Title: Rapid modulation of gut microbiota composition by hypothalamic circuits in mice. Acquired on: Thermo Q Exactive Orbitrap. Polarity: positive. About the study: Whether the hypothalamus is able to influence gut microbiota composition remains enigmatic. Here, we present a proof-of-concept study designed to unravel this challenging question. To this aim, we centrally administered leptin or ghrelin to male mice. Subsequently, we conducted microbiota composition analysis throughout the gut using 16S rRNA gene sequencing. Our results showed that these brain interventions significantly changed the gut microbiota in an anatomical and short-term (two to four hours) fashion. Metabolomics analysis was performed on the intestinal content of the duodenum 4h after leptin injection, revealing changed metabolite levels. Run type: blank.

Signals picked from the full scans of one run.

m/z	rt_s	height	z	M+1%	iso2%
184.933	1188	2.0e4	-	-	-
190.107	1188	2.0e4	-	-	-
139.095	1188	1.9e4	-	-	-
100.072	1188	1.6e4	-	-	-
142.097	1191	3.0e4	-	-	-
158.081	1191	2.6e4	-	-	-
182.139	1191	2.5e4	-	-	-
83.074	1191	2.4e4	-	-	-
198.004	1191	2.4e4	-	-	-
112.039	1191	2.3e4	-	-	-
169.133	1191	2.1e4	-	-	-
129.105	1194	2.9e4	-	-	-
216.159	1194	1.8e4	-	-	-
133.032	1198	2.9e4	-	-	-
110.027	1198	1.9e4	-	-	-
83.046	1198	1.7e4	-	-	-
115.050	1198	1.5e4	-	-	-
83.040	1201	1.3e5	-	-	-
251.185	1201	2.3e4	-	-	-
211.952	1201	2.0e4	-	-	-
140.071	1204	3.5e4	-	-	-
138.055	1204	2.9e4	-	-	-
95.064	1204	2.9e4	-	-	-
154.086	1204	2.6e4	-	-	-
376.342	1204	2.2e4	-	-	-
163.133	1204	2.2e4	-	-	-
115.123	1204	1.9e4	-	-	-
228.232	1204	1.6e4	-	-	-
103.087	1207	5.2e4	-	-	-
185.092	1207	3.7e4	-	-	-
285.912	1207	3.4e4	-	-	-
179.118	1207	3.3e4	-	-	-
136.112	1207	2.7e4	-	-	-
85.084	1207	1.9e4	-	-	-
192.138	1207	1.7e4	-	-	-
314.268	1207	1.6e4	-	-	-
84.063	1210	3.8e4	-	-	-
295.941	1210	3.3e4	-	-	-
196.004	1210	2.5e4	-	-	-
109.072	1210	2.3e4	-	-	-
212.979	1210	2.0e4	-	-	-
81.065	1214	2.9e4	-	-	-
114.100	1214	2.0e4	-	-	-
68.045	1214	1.6e4	-	-	-
210.964	1217	1.1e5	-	-	-
193.974	1220	3.3e5	-	-	-
184.003	1220	3.1e5	-	-	-
186.019	1220	1.0e5	-	-	-
146.165	1220	8.7e4	-	-	-
220.934	1220	8.5e4	-	-	-
140.002	1220	8.0e4	-	-	-
139.018	1220	7.7e4	-	-	-
312.942	1220	6.4e4	-	-	-
255.944	1220	5.5e4	-	-	-
96.057	1220	4.2e4	-	-	-
185.023	1220	3.6e4	-	-	-
200.023	1220	3.3e4	-	-	-
142.976	1220	3.0e4	-	-	-
84.959	1220	2.9e4	-	-	-
243.958	1220	2.8e4	-	-	-
227.045	1220	2.7e4	-	-	-
169.133	1220	2.6e4	-	-	-
195.980	1220	2.5e4	-	-	-
271.916	1220	2.2e4	-	-	-
340.997	1220	1.8e4	-	-	-
278.951	1220	1.8e4	-	-	-
83.070	1220	1.6e4	-	-	-
143.997	1220	1.4e4	-	-	-
83.073	1220	1.3e4	-	-	-
125.986	1223	2.9e5	-	-	-
102.034	1223	2.5e5	-	-	-
122.547	1223	1.8e5	-	-	-
227.034	1223	1.6e5	-	-	-
296.970	1223	1.3e5	-	-	-
313.960	1223	1.2e5	-	-	-
186.007	1223	9.7e4	-	-	-
251.990	1223	8.8e4	-	-	-
213.018	1223	8.4e4	-	-	-
171.006	1223	8.3e4	-	-	-
222.055	1223	6.2e4	-	-	-
323.931	1223	4.8e4	-	-	-
310.986	1223	3.3e4	-	-	-
330.951	1223	3.1e4	-	-	-
198.010	1223	3.0e4	-	-	-
168.010	1223	2.9e4	-	-	-
327.976	1223	2.1e4	-	-	-
144.138	1223	1.4e4	-	-	-
241.049	1226	4.3e4	-	-	-
340.921	1226	3.4e4	-	-	-
237.006	1226	2.6e4	-	-	-
185.006	1230	1.8e4	-	-	-
154.072	1236	4.5e4	-	-	-
264.025	1236	2.8e4	-	-	-
200.034	1236	2.7e4	-	-	-
129.139	1236	2.6e4	-	-	-
305.912	1236	2.6e4	-	-	-
235.000	1236	2.4e4	-	-	-
83.040	1239	1.4e5	-	-	-
268.980	1239	1.2e5	-	-	-
110.060	1239	8.1e4	-	-	-
241.961	1239	6.0e4	-	-	-
244.035	1239	5.5e4	-	-	-
222.998	1239	5.0e4	-	-	-
237.924	1239	4.6e4	-	-	-
227.954	1239	4.4e4	-	-	-
183.945	1239	4.0e4	-	-	-
339.903	1239	3.1e4	-	-	-
152.947	1239	2.5e4	-	-	-
302.914	1239	2.4e4	-	-	-
636.554	1239	2.4e4	-	-	-
134.071	1239	2.3e4	-	-	-
662.570	1239	2.3e4	-	-	-
377.324	1239	2.2e4	-	-	-
234.950	1239	2.0e4	-	-	-
396.310	1239	1.9e4	-	-	-
235.023	1239	1.9e4	-	-	-
204.087	1239	1.7e4	-	-	-
188.164	1242	1.8e4	-	-	-
222.112	1242	1.5e4	-	-	-
72.081	1246	3.3e5	-	-	-
94.062	1246	2.0e5	-	-	-
121.084	1246	2.0e4	-	-	-
203.009	1249	4.8e4	-	-	-
329.933	1249	3.5e4	-	-	-
312.931	1252	3.3e4	-	-	-
162.112	1252	2.4e4	-	-	-
182.154	1252	2.0e4	-	-	-
288.922	1255	2.4e4	-	-	-
196.108	1255	1.5e4	-	-	-
76.039	1258	3.2e5	-	-	-
83.080	1258	1.3e5	-	-	-
152.118	1258	2.4e4	-	-	-
211.108	1258	2.2e4	-	-	-
118.122	1258	1.9e4	-	-	-
168.102	1258	1.9e4	-	-	-
240.096	1258	1.7e4	-	-	-
190.107	1258	1.6e4	-	-	-
84.057	1262	3.3e5	-	-	-
144.138	1262	2.2e4	-	-	-
192.062	1262	1.7e4	-	-	-
83.056	1265	9.5e4	-	-	-
228.134	1265	2.5e4	-	-	-
441.340	1265	1.5e4	-	-	-
182.092	1268	1.7e4	-	-	-
86.096	1274	3.6e5	-	-	-
61.040	1274	2.3e5	-	-	-
91.052	1274	2.2e5	-	-	-
60.045	1274	1.7e5	-	-	-
114.070	1274	1.1e5	-	-	-
114.069	1274	9.8e4	-	-	-
147.113	1274	9.4e4	-	-	-
227.125	1274	9.2e4	-	-	-
79.043	1274	7.3e4	-	-	-
133.098	1274	4.5e4	-	-	-
136.112	1274	3.0e4	-	-	-
129.105	1274	2.6e4	-	-	-
204.123	1274	2.4e4	-	-	-
170.081	1274	2.2e4	-	-	-
145.097	1274	1.8e4	-	-	-
192.138	1274	1.6e4	-	-	-
210.134	1274	1.5e4	-	-	-
196.004	1278	2.4e4	-	-	-
196.097	1278	2.2e4	-	-	-
231.170	1278	2.1e4	-	-	-
183.113	1278	1.9e4	-	-	-
230.175	1278	1.9e4	-	-	-
154.123	1278	1.5e4	-	-	-
191.962	1281	1.4e4	-	-	-
388.341	1287	2.2e4	-	-	-
240.096	1287	1.5e4	-	-	-
295.226	1290	2.3e4	-	-	-
216.196	1290	2.3e4	-	-	-
377.324	1290	2.1e4	-	-	-
75.057	1290	2.0e4	-	-	-
171.113	1290	1.7e4	-	-	-
150.112	1290	1.4e4	-	-	-
83.041	1294	1.2e5	-	-	-
84.066	1294	4.3e4	-	-	-
110.060	1297	7.3e4	-	-	-
142.948	1297	5.8e4	-	-	-
172.152	1297	3.8e4	-	-	-
184.933	1297	2.2e4	-	-	-
156.065	1297	1.9e4	-	-	-
186.087	1297	1.9e4	-	-	-
100.072	1297	1.8e4	-	-	-
115.050	1297	1.7e4	-	-	-
233.971	1297	1.5e4	-	-	-
195.113	1297	1.3e4	-	-	-
393.296	1300	2.4e4	-	-	-
225.207	1300	2.1e4	-	-	-
376.341	1300	1.7e4	-	-	-
124.089	1300	1.7e4	-	-	-
299.182	1300	1.5e4	-	-	-
109.072	1300	1.4e4	-	-	-
61.040	1303	2.7e5	-	-	-
96.057	1303	3.5e4	-	-	-
183.965	1303	2.4e4	-	-	-
128.143	1303	1.6e4	-	-	-
91.052	1306	1.8e5	-	-	-
114.062	1306	1.1e5	-	-	-
